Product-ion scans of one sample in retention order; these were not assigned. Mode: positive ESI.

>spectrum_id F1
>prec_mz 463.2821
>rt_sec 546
151.154|0.85  168.155|0.83  283.181|0.85  288.917|0.94  291.116|1.00
318.874|0.96  329.181|0.94  421.283|0.81  452.283|0.75  461.318|0.98

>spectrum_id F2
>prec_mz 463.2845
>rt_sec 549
142.160|0.80  202.167|0.82  268.903|1.00  331.188|0.80  430.888|0.73
432.724|0.73  437.244|0.78  460.283|0.87

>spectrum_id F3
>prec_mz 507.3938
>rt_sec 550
175.106|0.10  344.295|0.11  373.180|0.09  395.223|0.10  438.310|0.09
484.277|0.10  486.400|0.10  504.831|0.14  504.867|0.09  507.390|1.00

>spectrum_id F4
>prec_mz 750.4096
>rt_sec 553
204.089|0.07  385.233|0.05  709.381|1.00  710.385|0.47  711.385|0.56
712.380|0.37  713.381|0.06  746.401|0.05  748.481|0.05  750.416|0.08

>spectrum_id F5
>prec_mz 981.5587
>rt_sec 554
142.937|0.10  158.965|0.10  186.089|0.09  226.954|0.25  551.418|0.12
639.264|0.10  679.346|0.11  903.549|0.11  954.151|0.10  981.555|1.00

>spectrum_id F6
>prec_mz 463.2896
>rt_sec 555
184.002|0.48  192.936|0.49  248.083|0.46  351.856|0.52  385.233|1.00
392.170|0.44  449.366|0.46  460.283|0.46  461.210|0.54  461.271|0.82

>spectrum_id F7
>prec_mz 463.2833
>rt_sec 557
163.153|0.47  182.055|0.49  200.174|0.39  273.093|0.38  293.208|0.55
323.123|0.44  327.928|0.38  375.301|0.44  385.240|0.40  463.280|1.00

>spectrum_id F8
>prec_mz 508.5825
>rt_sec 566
83.042|0.04  93.071|0.04  181.192|0.04  185.046|0.04  310.296|0.04
441.228|0.04  441.277|0.04  505.816|0.05  506.304|0.09  508.580|1.00

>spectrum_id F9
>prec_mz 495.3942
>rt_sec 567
158.961|0.02  172.112|0.01  226.948|0.04  276.804|0.01  362.939|0.01
463.276|0.02  492.270|0.01  492.557|0.02  493.549|0.02  495.393|1.00

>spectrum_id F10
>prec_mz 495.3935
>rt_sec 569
226.951|0.04  288.920|0.02  378.924|0.02  463.277|0.03  463.779|0.03
478.362|0.02  492.550|0.02  493.226|0.02  493.551|0.02  495.393|1.00

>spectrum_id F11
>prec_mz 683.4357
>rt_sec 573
126.054|0.12  226.954|0.22  265.956|0.12  352.300|0.13  560.527|0.11
592.619|0.11  603.473|0.13  620.850|0.12  669.526|0.12  683.431|1.00

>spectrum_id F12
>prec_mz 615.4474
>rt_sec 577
149.093|0.10  172.117|0.08  264.105|0.09  293.130|0.09  437.228|0.09
543.312|0.09  557.426|0.09  585.476|0.08  613.344|0.26  615.442|1.00

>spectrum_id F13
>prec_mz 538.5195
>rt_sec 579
158.963|0.19  236.238|0.22  252.267|0.16  264.268|1.00  265.268|0.21
282.283|0.17  502.498|0.25  520.507|0.77  521.507|0.56  522.526|0.17

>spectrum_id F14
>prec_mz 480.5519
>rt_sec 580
170.201|0.06  193.080|0.05  199.145|0.05  242.284|0.05  243.115|0.06
373.273|0.05  411.334|0.06  441.296|0.05  447.414|0.06  480.551|1.00

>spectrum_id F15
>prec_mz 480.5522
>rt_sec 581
69.945|0.03  181.055|0.04  206.193|0.04  210.110|0.03  305.702|0.05
321.087|0.04  333.320|0.04  465.099|0.04  465.425|0.03  480.549|1.00

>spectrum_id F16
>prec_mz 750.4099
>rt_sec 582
693.341|0.06  709.376|1.00  710.378|0.44  711.377|0.50  712.381|0.20

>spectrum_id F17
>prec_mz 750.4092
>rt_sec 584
693.342|0.06  695.355|0.04  709.381|1.00  710.383|0.47  711.382|0.57
712.382|0.21  713.381|0.04  750.401|0.05

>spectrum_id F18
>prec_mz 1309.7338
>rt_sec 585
117.068|0.05  226.952|0.06  261.105|0.06  669.171|0.06  728.210|0.07
775.436|0.06  1045.887|0.05  1243.863|0.06  1307.721|0.58  1309.729|1.00

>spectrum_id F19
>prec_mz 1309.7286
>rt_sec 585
167.120|0.07  226.959|0.07  566.885|0.06  660.551|0.06  685.291|0.07
1167.600|0.07  1248.968|0.08  1283.664|0.07  1307.730|0.81  1309.734|1.00

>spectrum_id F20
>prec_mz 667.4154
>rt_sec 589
158.965|0.51  465.232|0.52  475.224|0.50  492.206|0.52  503.242|1.00
549.283|0.56  552.256|0.48  566.301|0.75  599.432|0.59  665.456|0.50

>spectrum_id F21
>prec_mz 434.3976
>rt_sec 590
177.114|0.06  226.951|0.05  254.272|0.05  320.857|0.06  345.161|0.06
365.101|0.06  431.392|0.05  434.397|1.00

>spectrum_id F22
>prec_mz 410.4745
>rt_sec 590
97.062|0.09  107.083|0.09  151.105|0.08  251.231|0.08  377.198|0.12
377.381|0.08  394.403|0.64  395.408|0.33  408.859|0.09  410.473|1.00

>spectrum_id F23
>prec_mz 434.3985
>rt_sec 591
141.130|0.05  252.871|0.04  301.217|0.04  320.863|0.03  389.697|0.03
415.257|0.04  429.914|0.03  431.228|0.04  432.228|0.03  434.396|1.00

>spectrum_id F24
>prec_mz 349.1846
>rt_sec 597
109.103|0.07  174.026|0.06  282.839|0.06  303.806|0.08  331.297|0.06
339.354|0.06  347.134|0.08  347.163|0.07  347.196|0.07  349.183|1.00

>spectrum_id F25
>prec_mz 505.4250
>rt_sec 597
127.033|0.18  184.891|0.27  196.101|0.18  253.175|0.17  267.203|0.19
437.235|0.35  457.262|0.18  503.345|0.26  503.411|0.19  505.421|1.00

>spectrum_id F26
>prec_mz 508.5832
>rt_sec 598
142.938|0.06  165.987|0.05  306.893|0.05  368.677|0.05  424.160|0.05
505.326|0.06  505.420|0.48  506.422|0.23  506.562|0.04  508.579|1.00

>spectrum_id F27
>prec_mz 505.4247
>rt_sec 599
142.937|0.10  184.885|0.10  226.954|0.10  253.878|0.07  371.164|0.08
437.234|0.13  441.245|0.08  458.245|0.08  467.563|0.07  505.422|1.00

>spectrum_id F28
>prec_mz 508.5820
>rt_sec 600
226.951|0.07  232.089|0.05  239.257|0.05  316.798|0.05  439.140|0.05
442.315|0.05  505.416|0.06  506.427|0.08  506.554|0.04  508.579|1.00

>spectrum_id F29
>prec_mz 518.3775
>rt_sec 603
249.066|0.28  305.128|0.49  361.189|0.99  362.193|0.20  417.258|0.22
451.374|0.32  451.407|0.12  473.315|1.00  474.324|0.54  518.372|0.30

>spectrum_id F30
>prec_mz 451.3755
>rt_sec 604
138.136|0.07  157.103|0.05  244.933|0.06  289.170|0.05  373.807|0.05
374.462|0.05  384.694|0.06  402.845|0.05  413.265|0.11  451.374|1.00

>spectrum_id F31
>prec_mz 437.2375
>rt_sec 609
165.093|0.06  177.116|0.08  184.888|0.14  252.877|0.07  267.162|0.06
320.870|0.07  325.141|0.06  371.161|0.09  372.162|0.09  437.233|1.00

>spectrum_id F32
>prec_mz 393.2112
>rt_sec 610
149.027|0.08  152.992|0.08  167.032|0.08  208.987|0.09  261.096|0.09
286.311|0.08  326.878|0.08  362.702|0.08  389.174|0.08  393.209|1.00

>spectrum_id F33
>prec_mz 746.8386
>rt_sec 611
709.379|1.00  710.383|0.24  711.378|0.15  746.834|0.06

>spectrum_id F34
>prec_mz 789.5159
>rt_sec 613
315.193|0.15  362.950|0.12  430.935|0.17  488.353|0.13  497.310|0.20
711.404|0.15  723.483|0.13  786.535|0.24  787.055|0.13  789.509|1.00

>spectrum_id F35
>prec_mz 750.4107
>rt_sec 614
693.349|0.05  709.379|1.00  710.383|0.50  711.381|0.61  712.383|0.21
713.392|0.04

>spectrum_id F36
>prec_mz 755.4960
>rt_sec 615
226.952|0.08  694.360|0.07  695.343|0.09  696.354|0.08  709.490|0.07
710.384|0.40  711.379|1.00  712.384|0.58  713.384|0.22  753.492|0.60

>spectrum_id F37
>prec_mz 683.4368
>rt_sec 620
178.962|0.11  345.117|0.11  373.746|0.11  524.495|0.11  525.523|0.10
610.737|0.11  613.327|0.11  680.523|0.13  681.450|0.30  683.434|1.00

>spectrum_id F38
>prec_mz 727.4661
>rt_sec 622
252.873|0.18  257.270|0.13  271.279|0.12  359.237|0.15  500.433|0.13
592.451|0.21  674.857|0.12  697.141|0.12  724.550|0.15  727.460|1.00

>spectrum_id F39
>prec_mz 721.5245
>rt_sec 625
226.950|0.17  345.213|0.10  388.240|0.10  403.265|0.11  717.527|0.19
718.526|0.10  718.816|0.12  719.458|0.10  719.561|0.10  721.521|1.00

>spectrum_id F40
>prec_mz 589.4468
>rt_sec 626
127.039|0.09  173.100|0.09  251.133|0.11  266.178|0.09  421.160|0.12
456.827|0.10  473.867|0.09  586.305|0.10  587.519|0.09  589.444|1.00

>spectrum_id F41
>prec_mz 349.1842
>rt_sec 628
46.045|0.04  158.967|0.04  209.223|0.04  215.055|0.06  263.196|0.05
265.251|0.05  281.863|0.05  334.346|0.05  347.134|0.05  349.182|1.00

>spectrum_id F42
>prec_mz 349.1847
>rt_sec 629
129.984|0.06  160.128|0.06  183.110|0.06  214.968|0.06  260.919|0.07
331.271|0.08  333.227|0.07  346.310|0.05  347.331|0.09  349.184|1.00

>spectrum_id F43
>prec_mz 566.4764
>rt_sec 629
158.964|0.26  226.950|0.58  294.940|0.25  362.931|0.46  430.915|0.35
498.904|0.19  524.295|0.23  564.309|0.23  564.618|0.19  566.471|1.00

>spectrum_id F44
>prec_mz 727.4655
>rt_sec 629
155.961|0.10  252.879|0.12  311.191|0.10  346.788|0.10  362.921|0.10
524.826|0.20  592.817|0.20  621.422|0.09  723.538|0.11  727.458|1.00

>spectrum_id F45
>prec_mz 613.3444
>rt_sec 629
109.101|0.92  113.057|0.75  144.091|0.66  177.119|0.75  359.902|0.85
409.766|0.68  469.925|0.70  569.474|0.66  611.424|1.00  611.524|0.97

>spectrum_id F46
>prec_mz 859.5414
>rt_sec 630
226.952|0.24  441.295|1.00  494.562|0.18  498.009|0.11  508.573|0.14
522.599|0.24  523.590|0.15  591.376|0.11  857.699|0.11  859.538|0.36

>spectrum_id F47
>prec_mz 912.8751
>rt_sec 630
200.958|0.04  226.952|0.15  248.262|0.05  362.926|0.08  419.724|0.04
469.903|0.05  494.565|1.00  495.569|0.51  496.571|0.10  845.517|0.07

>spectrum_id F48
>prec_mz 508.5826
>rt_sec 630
226.951|0.02  270.315|0.03  371.165|0.03  437.230|0.04  438.237|0.04
441.293|0.12  442.296|0.06  506.438|0.03  506.567|0.05  508.579|1.00

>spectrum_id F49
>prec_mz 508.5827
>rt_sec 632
52.014|0.03  127.037|0.04  226.950|0.04  260.135|0.04  351.845|0.03
374.879|0.04  441.297|0.11  463.257|0.04  493.480|0.03  508.581|1.00

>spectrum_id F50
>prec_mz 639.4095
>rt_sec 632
257.104|0.08  290.177|0.08  296.202|0.09  426.927|0.10  441.280|0.10
569.317|0.17  587.322|0.09  636.439|0.10  637.402|0.08  639.403|1.00

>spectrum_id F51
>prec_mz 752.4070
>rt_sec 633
226.950|0.06  695.348|0.08  709.379|1.00  710.385|0.49  711.381|0.68
712.381|0.23  713.384|0.05  714.369|0.07  750.543|0.08  750.725|0.05

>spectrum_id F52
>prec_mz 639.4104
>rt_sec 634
108.087|0.10  130.082|0.12  311.293|0.10  336.929|0.09  366.213|0.11
424.013|0.10  569.319|0.17  623.404|0.10  637.373|0.13  639.408|1.00

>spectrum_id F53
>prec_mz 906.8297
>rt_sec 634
226.953|0.34  252.873|0.13  265.963|0.12  362.924|0.12  494.565|1.00
495.567|0.12  634.864|0.14  702.859|0.11  903.568|0.22  904.559|0.14

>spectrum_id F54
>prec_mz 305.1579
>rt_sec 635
115.095|0.54  238.186|0.47  267.232|0.41  275.065|0.51  282.794|0.46
303.117|0.49  303.177|1.00  303.217|0.45

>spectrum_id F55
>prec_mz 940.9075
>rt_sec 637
205.006|0.07  227.062|0.15  494.805|0.11  518.805|0.08  522.849|1.00
523.652|0.07  523.855|0.35  524.852|0.15  635.162|0.07  674.198|0.08

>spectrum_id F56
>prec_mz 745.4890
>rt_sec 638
159.044|0.18  227.059|0.14  447.500|0.11  469.500|0.27  470.508|0.11
494.824|0.15  517.535|0.16  693.682|0.16  709.725|1.00  730.601|0.11

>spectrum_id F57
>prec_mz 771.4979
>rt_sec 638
184.197|0.30  227.062|0.91  363.100|0.55  431.131|0.62  468.539|0.29
493.518|0.45  499.139|1.00  567.161|0.31  656.751|0.26  700.810|0.32

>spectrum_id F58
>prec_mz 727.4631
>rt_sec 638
159.037|0.64  164.997|1.00  227.056|0.95  227.077|0.55  252.998|0.55
268.251|0.53  321.023|0.68  657.699|0.54  681.519|0.64  723.854|0.76

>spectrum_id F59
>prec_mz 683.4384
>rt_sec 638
143.004|0.84  191.118|0.67  227.065|0.72  277.302|0.70  291.339|0.65
467.557|0.82  501.870|0.73  613.637|1.00  681.747|0.81  681.807|0.71

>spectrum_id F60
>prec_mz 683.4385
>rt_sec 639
227.059|0.94  305.304|0.96  388.439|0.78  425.501|0.75  432.002|0.86
464.175|0.96  549.629|0.83  613.634|1.00  668.525|0.84  671.947|0.80

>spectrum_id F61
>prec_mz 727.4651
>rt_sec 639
91.020|0.57  186.003|0.56  211.105|0.60  214.237|0.54  227.060|0.69
342.887|0.66  394.354|0.58  494.878|0.58  593.091|1.00  725.763|0.76

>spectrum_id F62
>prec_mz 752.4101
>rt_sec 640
475.024|0.08  494.798|0.12  683.756|0.12  693.685|0.10  709.720|1.00
710.727|0.53  711.723|0.57  712.719|0.29  750.762|0.08  750.890|0.14

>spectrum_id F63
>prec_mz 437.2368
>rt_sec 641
163.188|0.75  184.976|1.00  213.212|0.85  239.255|0.64  301.316|0.69
304.094|0.70  315.248|0.64  402.383|0.69  434.416|0.76  434.468|0.63

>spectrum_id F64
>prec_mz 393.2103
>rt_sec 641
159.035|1.00  166.161|0.37  181.142|0.36  239.028|0.41  263.184|0.32
278.021|0.36  325.230|0.49  354.258|0.30  362.368|0.30  390.384|0.30

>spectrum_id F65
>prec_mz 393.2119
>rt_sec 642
121.043|0.62  124.133|0.49  185.173|0.52  227.061|1.00  305.297|0.52
347.959|0.67  349.346|0.55  355.039|0.44  373.423|0.67  391.336|0.50

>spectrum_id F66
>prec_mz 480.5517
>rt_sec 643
165.112|0.14  235.193|0.15  281.034|0.12  371.356|0.12  441.509|1.00
442.514|0.49  477.551|0.29  478.661|0.17  478.723|0.13  480.545|0.12

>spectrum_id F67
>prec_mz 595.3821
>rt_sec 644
184.981|0.45  227.061|0.61  252.998|1.00  321.016|0.51  363.103|0.47
430.208|0.50  511.528|0.82  525.544|0.57  592.939|0.51  593.711|0.84

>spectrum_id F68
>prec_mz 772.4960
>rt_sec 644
159.038|0.42  227.062|1.00  363.103|0.38  431.118|0.23  499.139|0.45
567.163|0.40  636.713|0.18  696.889|0.18  726.957|0.20  770.572|0.19

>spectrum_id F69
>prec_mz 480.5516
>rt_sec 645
374.024|0.16  414.884|0.15  441.455|0.15  441.511|1.00  442.511|0.18
443.525|0.19  460.965|0.15  477.543|0.30  477.658|0.16  477.702|0.15

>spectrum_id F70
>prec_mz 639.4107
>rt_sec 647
139.136|0.39  227.064|0.47  272.329|0.47  287.836|0.47  433.386|0.38
569.581|1.00  570.608|0.40  570.727|0.75  571.743|0.56  637.767|0.49

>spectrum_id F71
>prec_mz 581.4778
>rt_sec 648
165.001|0.68  211.029|0.22  227.058|0.28  283.328|0.24  441.502|0.24
448.123|0.21  536.832|0.65  537.851|0.26  578.740|0.24  579.630|1.00

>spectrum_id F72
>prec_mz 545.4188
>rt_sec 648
125.163|0.44  136.998|0.50  184.979|0.48  227.060|0.50  291.334|1.00
413.122|0.63  467.535|0.44  497.566|0.43  503.490|0.60  530.735|0.60

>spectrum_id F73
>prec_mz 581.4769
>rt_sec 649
164.997|0.31  227.058|0.53  243.046|0.38  389.146|0.30  536.840|1.00
538.827|0.32  578.661|0.30  579.584|0.34  579.633|0.61  579.769|0.75

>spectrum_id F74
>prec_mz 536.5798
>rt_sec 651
130.037|0.30  181.202|0.30  198.068|0.29  227.065|0.64  242.178|0.27
266.092|1.00  373.800|0.34  455.548|0.38  533.565|0.28  534.818|0.74

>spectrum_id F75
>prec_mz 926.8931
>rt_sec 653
494.804|1.00  495.807|0.43  496.813|0.11  508.821|0.08

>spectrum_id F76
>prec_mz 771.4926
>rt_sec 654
159.041|0.32  208.245|0.15  227.062|1.00  230.255|0.13  363.105|0.28
431.117|0.42  499.140|0.19  505.578|0.15  549.592|0.14  567.159|0.35

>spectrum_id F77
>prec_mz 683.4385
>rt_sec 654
103.092|0.57  227.062|0.84  253.294|0.57  301.348|0.71  350.411|0.58
402.133|0.57  495.810|0.69  680.794|0.75  681.761|1.00  681.837|0.64

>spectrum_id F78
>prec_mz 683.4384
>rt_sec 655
159.047|0.35  247.294|0.36  442.177|0.36  466.859|0.38  494.801|0.56
583.217|0.34  613.640|1.00  679.796|0.35  681.720|0.56  681.790|0.48

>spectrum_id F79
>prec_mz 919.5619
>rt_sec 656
477.495|0.51  503.485|0.71  518.480|0.60  535.516|0.69  536.499|0.51
563.540|1.00  579.571|0.51  609.565|0.52  622.581|0.53  651.593|0.54

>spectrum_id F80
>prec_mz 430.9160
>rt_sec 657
73.937|0.11  149.098|0.12  150.104|0.10  159.039|0.22  227.059|1.00
228.063|0.15  283.318|0.11  415.466|0.11  415.509|0.10  416.475|0.10

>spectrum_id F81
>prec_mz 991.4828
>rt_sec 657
227.060|0.94  295.229|0.36  322.326|0.37  402.122|0.35  431.115|0.80
455.536|1.00  456.535|0.68  499.152|0.72  531.102|0.36  571.009|0.36

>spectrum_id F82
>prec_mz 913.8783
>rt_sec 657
227.064|0.13  431.134|0.08  480.781|0.07  494.802|1.00  495.811|0.42
496.812|0.09  497.803|0.07  518.472|0.06  522.846|0.06  535.508|0.07

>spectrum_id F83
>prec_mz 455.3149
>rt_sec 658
159.042|0.49  184.973|0.51  267.283|0.56  279.205|0.65  315.316|0.55
321.010|0.69  329.323|0.91  378.863|0.74  453.435|0.90  453.513|1.00

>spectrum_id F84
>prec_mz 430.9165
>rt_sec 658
133.146|0.12  149.097|0.20  227.061|1.00  266.093|0.10  295.072|0.20
345.328|0.10  363.105|0.13  397.421|0.11  415.464|0.13  427.500|0.12

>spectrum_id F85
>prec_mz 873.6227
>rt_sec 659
227.060|0.35  431.123|0.31  438.714|1.00  439.717|0.32  440.725|0.14
441.507|0.38  442.515|0.25  455.532|0.57  456.533|0.16  853.993|0.16

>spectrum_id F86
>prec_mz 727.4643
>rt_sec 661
227.057|1.00  321.022|0.76  363.105|0.68  437.998|0.70  575.637|0.62
614.225|0.67  682.782|0.70  685.763|0.84  711.325|0.64  725.779|0.80

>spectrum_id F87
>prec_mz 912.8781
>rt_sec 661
227.059|0.12  363.108|0.07  454.520|0.07  480.775|0.07  482.792|0.07
494.805|1.00  495.809|0.42  496.813|0.24  651.607|0.06  910.836|0.07

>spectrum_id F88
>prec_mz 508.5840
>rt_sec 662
307.042|1.00  371.338|0.43  421.423|0.38  437.449|0.56  441.466|0.35
441.507|0.56  442.517|0.32  469.558|0.67  505.565|0.67  506.804|0.66

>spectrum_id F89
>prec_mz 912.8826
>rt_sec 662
148.185|0.05  227.060|0.18  438.713|0.12  480.779|0.06  494.804|1.00
495.810|0.28  496.811|0.05  680.791|0.05  911.062|0.07  911.293|0.05

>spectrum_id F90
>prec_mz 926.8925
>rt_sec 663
227.059|0.08  438.727|0.05  494.805|1.00  495.711|0.04  495.807|0.42
496.809|0.12  508.824|0.04  754.779|0.04  902.390|0.05  902.719|0.05

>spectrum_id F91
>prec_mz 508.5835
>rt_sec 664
135.045|0.82  142.101|0.79  200.034|0.96  438.342|0.88  441.405|0.87
469.447|0.88  491.571|0.82  492.911|0.87  506.614|0.73  506.683|1.00

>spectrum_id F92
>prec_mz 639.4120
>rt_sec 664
122.122|0.34  142.979|0.31  283.328|0.38  569.440|0.55  569.591|0.28
570.590|0.34  574.652|0.58  575.653|0.30  636.579|1.00  637.583|0.69

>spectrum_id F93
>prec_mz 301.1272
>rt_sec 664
133.122|0.90  184.930|1.00  184.974|0.83  190.200|0.69  217.161|0.88
231.139|0.60  233.135|0.62  253.933|0.74  299.179|0.71

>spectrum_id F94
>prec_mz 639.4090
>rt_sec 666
356.822|0.19  389.342|0.23  569.446|0.25  569.591|0.95  570.589|1.00
574.656|0.35  593.052|0.19  636.582|0.84  637.581|0.55  637.645|0.19

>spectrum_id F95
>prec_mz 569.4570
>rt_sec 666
142.972|0.18  159.001|0.18  227.003|0.29  266.031|0.15  295.002|0.12
363.011|0.30  365.028|0.17  527.488|0.16  566.741|0.18  569.450|1.00

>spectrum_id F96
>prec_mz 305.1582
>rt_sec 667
172.132|0.30  209.014|0.32  216.953|0.40  238.960|0.29  239.006|0.39
259.270|0.29  301.005|0.31  303.214|1.00

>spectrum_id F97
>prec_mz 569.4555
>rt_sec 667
142.971|0.20  159.001|0.22  201.105|0.13  227.004|0.41  295.011|0.32
363.013|0.15  431.015|0.17  527.491|0.14  566.718|0.18  569.448|1.00

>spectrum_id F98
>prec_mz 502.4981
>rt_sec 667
133.033|0.48  202.102|0.55  227.004|0.46  230.211|0.46  235.233|0.47
257.213|0.47  437.337|1.00  457.431|0.53  485.468|0.48  500.392|0.60

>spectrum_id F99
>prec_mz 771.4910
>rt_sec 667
201.011|0.32  227.006|1.00  295.006|0.29  363.010|0.44  431.017|0.45
494.688|0.31  499.015|0.46  635.034|0.23  636.575|0.34  707.639|0.23

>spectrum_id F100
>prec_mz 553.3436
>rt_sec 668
264.322|0.06  278.342|0.05  385.247|0.07  441.311|0.13  497.383|1.00
498.388|0.35  534.637|0.07  550.745|0.10  551.470|0.42  551.750|0.07

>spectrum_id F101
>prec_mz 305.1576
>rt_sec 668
126.921|0.31  130.018|0.35  152.017|0.36  179.016|0.44  228.884|0.39
237.145|0.37  290.130|0.37  303.171|0.29  303.202|1.00  303.267|0.49

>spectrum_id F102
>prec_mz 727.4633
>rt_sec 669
282.294|0.68  475.395|0.67  558.979|0.68  570.688|0.63  685.580|0.94
686.571|1.00  707.644|0.64  708.137|0.92  725.545|0.68  725.584|0.74

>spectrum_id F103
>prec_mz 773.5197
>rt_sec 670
122.123|0.57  159.000|0.21  226.997|0.54  266.019|0.28  431.005|0.31
636.552|0.44  637.560|0.24  704.553|0.28  771.011|0.26  771.651|1.00

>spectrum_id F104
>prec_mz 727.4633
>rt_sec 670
243.976|0.62  363.013|0.59  418.020|0.58  511.458|0.74  685.573|0.61
707.868|1.00  708.114|0.58  708.633|0.58  723.598|0.74  725.593|0.62

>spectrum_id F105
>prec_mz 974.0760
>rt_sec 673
158.993|0.07  226.996|0.11  362.997|0.07  431.002|0.06  494.667|1.00
495.671|0.29  496.675|0.10  497.682|0.05  703.019|0.07  771.003|0.05

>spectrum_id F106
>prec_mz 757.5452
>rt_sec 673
270.254|0.31  284.877|0.48  325.935|0.34  597.162|0.36  598.534|0.32
753.839|0.34  754.326|0.51  755.610|0.91  755.663|0.58  756.001|1.00

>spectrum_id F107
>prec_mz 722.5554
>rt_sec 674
101.104|0.47  159.027|1.00  227.043|0.45  238.924|0.47  245.226|0.53
284.928|0.65  493.525|0.44  660.694|0.46  719.110|0.47  720.121|0.76

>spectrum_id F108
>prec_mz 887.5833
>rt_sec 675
198.067|0.36  227.050|0.91  438.681|0.67  441.479|0.40  455.511|0.44
469.527|0.60  494.776|0.41  515.467|0.42  575.506|1.00  868.308|0.34

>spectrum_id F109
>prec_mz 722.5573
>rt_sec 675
200.910|0.59  227.048|0.89  411.448|0.62  685.730|0.62  708.005|0.57
719.113|0.60  719.871|0.80  720.129|1.00  720.720|0.95  720.764|0.63

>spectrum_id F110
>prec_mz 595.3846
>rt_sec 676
184.963|1.00  252.983|1.00  327.351|0.52  331.321|0.48  363.076|0.53
389.044|0.48  457.034|0.50  525.511|0.48  526.511|0.81  593.797|0.51

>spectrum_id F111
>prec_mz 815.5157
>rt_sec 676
159.032|0.57  173.181|0.58  227.049|1.00  628.688|0.56  665.211|0.64
677.720|0.55  709.622|0.64  769.534|0.58  781.196|0.65  813.998|0.90

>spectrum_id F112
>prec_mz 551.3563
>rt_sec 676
207.260|0.36  453.369|0.32  465.714|0.38  481.463|0.82  514.691|0.50
548.586|0.33  548.697|0.69  548.804|0.42  549.568|1.00  549.620|0.64

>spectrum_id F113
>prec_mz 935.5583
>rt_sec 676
159.031|0.27  227.044|0.22  494.775|0.36  495.773|0.29  503.460|1.00
504.461|0.25  522.818|0.23  607.501|0.19  693.585|0.24  694.586|0.23

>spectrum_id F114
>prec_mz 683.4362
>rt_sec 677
149.106|0.61  210.099|0.55  343.159|0.73  345.859|0.56  429.273|0.85
494.771|1.00  613.604|0.83  680.853|0.61  681.483|0.59  681.818|0.68

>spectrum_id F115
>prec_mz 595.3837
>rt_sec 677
133.124|0.33  227.043|0.49  252.982|0.40  321.004|0.44  363.076|0.56
441.394|0.34  469.420|0.36  525.514|1.00  592.891|0.34  593.641|0.36

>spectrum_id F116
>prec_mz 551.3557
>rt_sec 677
243.230|0.41  421.368|0.54  464.765|0.40  481.467|1.00  491.745|0.46
492.756|0.57  508.760|0.39  517.736|0.39  534.752|0.39  549.570|0.40

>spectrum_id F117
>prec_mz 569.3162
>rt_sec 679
227.047|1.00  266.075|0.36  288.262|0.26  295.066|0.27  363.079|0.59
431.098|0.47  479.751|0.32  522.797|0.27  567.518|0.27  567.567|0.27

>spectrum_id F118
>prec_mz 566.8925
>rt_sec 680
142.999|0.14  227.047|0.65  287.257|0.18  295.066|0.23  363.082|0.51
364.091|0.14  431.097|1.00  499.123|0.14  523.773|0.13  564.716|0.21

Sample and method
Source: Cyanobacteria
Mass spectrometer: maXis
Preparation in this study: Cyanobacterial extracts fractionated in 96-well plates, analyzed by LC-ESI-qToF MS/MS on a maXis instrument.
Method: LC-ESI-qToF MS/MS, maXis
Title: Cyanobacteria
